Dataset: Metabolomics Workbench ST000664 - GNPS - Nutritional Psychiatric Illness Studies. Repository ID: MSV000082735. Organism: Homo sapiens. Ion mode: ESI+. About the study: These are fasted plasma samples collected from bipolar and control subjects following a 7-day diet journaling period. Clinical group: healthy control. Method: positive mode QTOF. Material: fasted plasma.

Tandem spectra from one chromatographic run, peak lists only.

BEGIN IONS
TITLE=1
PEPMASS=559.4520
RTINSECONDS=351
59.0624 45
232.9886 8
444.9741 11
559.4513 100
END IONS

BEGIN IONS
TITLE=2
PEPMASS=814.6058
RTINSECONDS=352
184.0737 14
756.5532 100
814.6062 17
END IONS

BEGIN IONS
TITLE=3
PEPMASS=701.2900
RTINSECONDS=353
86.0950 4
184.0730 100
END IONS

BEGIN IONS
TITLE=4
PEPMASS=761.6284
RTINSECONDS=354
184.0735 32
703.5730 100
761.6263 12
END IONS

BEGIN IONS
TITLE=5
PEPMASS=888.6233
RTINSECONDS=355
184.0735 9
628.5369 14
830.5659 100
888.6213 15
END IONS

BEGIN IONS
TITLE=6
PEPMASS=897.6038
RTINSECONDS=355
184.0735 20
703.5744 100
897.6024 17
END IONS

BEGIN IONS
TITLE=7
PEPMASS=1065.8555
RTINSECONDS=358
184.0722 15
542.4934 6
666.4830 12
701.3260 3
703.5734 100
704.6033 2
725.5524 69
886.6595 2
1065.8442 28
END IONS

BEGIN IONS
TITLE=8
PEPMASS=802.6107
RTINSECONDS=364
184.0740 17
619.4722 8
743.4648 8
744.5544 100
END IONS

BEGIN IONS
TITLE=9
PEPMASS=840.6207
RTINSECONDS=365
184.0741 12
782.5697 100
840.6237 17
END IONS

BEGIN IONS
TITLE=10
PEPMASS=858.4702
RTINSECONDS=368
119.0863 11
184.0740 32
185.0768 4
281.1366 3
329.1346 2
387.1886 2
413.2174 12
415.2186 8
427.2511 60
539.2823 4
555.3102 5
573.3096 68
633.4355 2
672.4641 7
673.4674 4
689.3967 2
707.3818 82
712.4943 4
713.5009 17
751.5745 3
800.5834 3
812.5775 3
832.5652 2
841.4583 32
858.4823 100
END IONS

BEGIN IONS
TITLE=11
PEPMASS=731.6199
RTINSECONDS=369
125.0004 2
184.0740 100
185.0771 31
186.0779 13
713.5840 4
END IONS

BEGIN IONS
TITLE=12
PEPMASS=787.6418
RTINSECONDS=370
184.0732 26
727.5748 8
729.5865 100
END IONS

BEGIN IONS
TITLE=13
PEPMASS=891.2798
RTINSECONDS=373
59.0629 8
184.0743 5
185.0779 1
186.0771 1
614.5613 1
808.5576 2
808.5771 2
832.5840 11
833.5847 31
891.2772 100
END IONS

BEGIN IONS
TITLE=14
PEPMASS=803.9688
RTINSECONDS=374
184.0741 70
185.0776 7
621.4839 7
745.4704 7
745.5467 4
782.5695 100
783.5755 100
784.5749 24
END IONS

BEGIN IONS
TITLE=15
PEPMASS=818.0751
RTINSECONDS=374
86.0984 3
184.0743 63
185.0744 12
186.0771 2
621.4775 3
624.5045 3
645.4818 24
646.4631 2
646.4740 4
646.4872 5
646.4984 2
759.5712 69
760.5736 29
769.4355 3
769.4796 26
770.4795 14
770.5085 2
782.5793 3
783.5724 5
804.5320 12
805.5699 4
806.5652 89
806.6157 6
807.5702 100
807.6295 2
808.5883 18
809.6000 11
810.5732 9
810.5986 5
811.5770 5
814.9981 5
END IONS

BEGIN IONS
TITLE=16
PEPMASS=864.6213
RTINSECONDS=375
184.0738 11
806.5670 100
864.6195 14
END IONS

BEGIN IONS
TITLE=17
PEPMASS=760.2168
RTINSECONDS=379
86.0978 3
125.0001 6
184.0733 100
185.0763 40
186.0778 14
758.1335 4
END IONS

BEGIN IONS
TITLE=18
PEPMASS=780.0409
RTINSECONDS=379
184.0734 49
185.0759 6
597.4856 6
721.4768 7
758.5692 68
759.5727 100
760.5734 51
END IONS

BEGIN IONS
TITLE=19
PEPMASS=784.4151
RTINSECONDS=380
124.9997 4
184.0733 100
185.0764 38
186.0780 15
782.0513 7
END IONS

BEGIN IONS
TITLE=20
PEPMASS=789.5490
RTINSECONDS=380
184.0755 11
185.0771 2
186.0756 1
339.2984 1
419.2621 2
478.2567 1
478.3301 14
479.3454 1
490.2868 1
502.2639 1
502.3355 7
526.3145 2
526.3321 7
526.3522 2
533.3074 1
575.5077 5
599.5045 3
604.5278 1
604.5383 2
637.4203 1
649.4346 1
661.4131 6
661.4313 3
661.9403 1
758.5604 4
758.5945 5
761.4581 2
782.5424 2
783.5692 2
784.5544 2
784.5878 4
784.6143 1
789.5439 100
END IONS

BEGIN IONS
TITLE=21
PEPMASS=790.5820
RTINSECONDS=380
184.0731 32
605.5507 20
649.5285 4
732.5618 5
758.5700 12
782.5646 100
END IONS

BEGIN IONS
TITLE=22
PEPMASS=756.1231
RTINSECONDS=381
124.9996 4
184.0736 100
185.0727 6
227.1815 2
END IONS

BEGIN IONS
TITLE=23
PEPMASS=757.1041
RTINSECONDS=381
184.0742 100
185.0736 15
186.0757 3
496.3339 3
733.5784 3
END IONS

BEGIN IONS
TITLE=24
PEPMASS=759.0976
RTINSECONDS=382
86.0980 5
125.0005 10
184.0736 100
184.9633 4
185.0761 15
496.3393 3
756.1339 5
757.1349 5
END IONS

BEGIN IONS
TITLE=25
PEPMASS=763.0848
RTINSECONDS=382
86.0971 3
124.9998 7
127.0054 3
184.0736 100
185.0768 48
186.0773 42
187.0775 9
600.5630 4
758.5714 5
758.6155 5
759.5734 36
760.1516 3
END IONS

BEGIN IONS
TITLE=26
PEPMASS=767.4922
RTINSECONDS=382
184.0734 24
758.5684 100
759.5709 76
760.5718 4
END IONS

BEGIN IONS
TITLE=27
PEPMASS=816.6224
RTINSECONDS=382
184.0735 15
758.5668 100
816.6215 14
END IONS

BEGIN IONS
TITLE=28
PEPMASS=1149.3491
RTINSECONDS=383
184.0735 10
758.5682 100
759.5712 15
780.5499 10
781.5551 9
782.5676 52
783.5694 4
1149.3419 5
END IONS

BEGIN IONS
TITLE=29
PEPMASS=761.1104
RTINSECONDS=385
124.9997 4
184.0732 100
185.0763 34
186.0778 17
END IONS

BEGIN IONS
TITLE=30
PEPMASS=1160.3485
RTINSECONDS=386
184.0734 11
597.4814 4
621.4908 3
717.5989 3
718.6064 3
721.4718 10
745.4710 5
745.4999 3
758.5650 72
759.5721 13
760.5927 4
769.5847 3
770.5627 5
780.5517 100
781.5549 21
782.5694 39
783.5536 3
784.5798 3
804.5457 48
1160.3319 50
END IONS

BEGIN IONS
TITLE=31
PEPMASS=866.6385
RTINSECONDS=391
184.0733 11
808.5836 100
866.6368 15
END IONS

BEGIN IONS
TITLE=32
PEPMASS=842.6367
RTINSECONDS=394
184.0736 12
784.5822 100
842.6365 13
END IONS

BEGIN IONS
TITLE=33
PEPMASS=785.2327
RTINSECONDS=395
86.0977 3
125.0001 6
184.0733 100
185.0761 25
783.0625 8
END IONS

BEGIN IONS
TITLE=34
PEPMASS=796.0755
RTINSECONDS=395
184.0732 100
185.0763 2
601.5189 3
623.5058 7
624.5074 5
747.4929 9
748.5001 8
766.5736 12
784.5834 63
785.5881 47
790.5716 4
796.0711 11
END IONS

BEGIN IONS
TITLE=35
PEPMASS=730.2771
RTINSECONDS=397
124.9992 2
184.0730 100
185.0777 13
575.5072 4
589.5222 9
589.5396 3
712.5591 4
END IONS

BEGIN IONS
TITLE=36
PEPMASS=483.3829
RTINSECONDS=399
59.0604 1
81.0730 1
85.1059 1
87.0256 1
99.0292 1
117.0380 24
143.0901 1
167.1095 1
199.1124 4
199.1236 2
267.2693 1
283.1807 3
284.1722 2
327.2729 2
345.2822 1
409.3500 27
427.3556 12
466.3895 3
478.3235 2
478.3607 1
481.8660 1
483.3860 100
END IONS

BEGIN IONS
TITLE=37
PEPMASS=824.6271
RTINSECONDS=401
184.0737 15
766.5734 100
824.6173 26
END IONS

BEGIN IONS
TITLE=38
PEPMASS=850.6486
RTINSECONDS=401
184.0739 12
792.5903 100
850.6406 15
END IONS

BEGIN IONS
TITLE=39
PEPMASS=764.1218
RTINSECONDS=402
146.9832 5
184.0737 39
185.0772 6
186.0784 4
327.2901 3
502.3210 5
559.5115 4
575.5040 3
579.5364 100
581.4916 11
623.4952 14
623.5214 6
705.4841 69
705.5557 3
725.5457 4
731.6055 2
734.5739 16
735.5763 9
736.5781 5
742.5720 42
743.5695 8
745.6053 2
754.6006 6
756.5375 3
756.5656 9
757.5671 4
758.5567 2
759.5635 2
END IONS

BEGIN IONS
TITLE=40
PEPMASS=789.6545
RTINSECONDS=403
184.0739 42
730.4830 10
731.6050 100
784.5771 3
END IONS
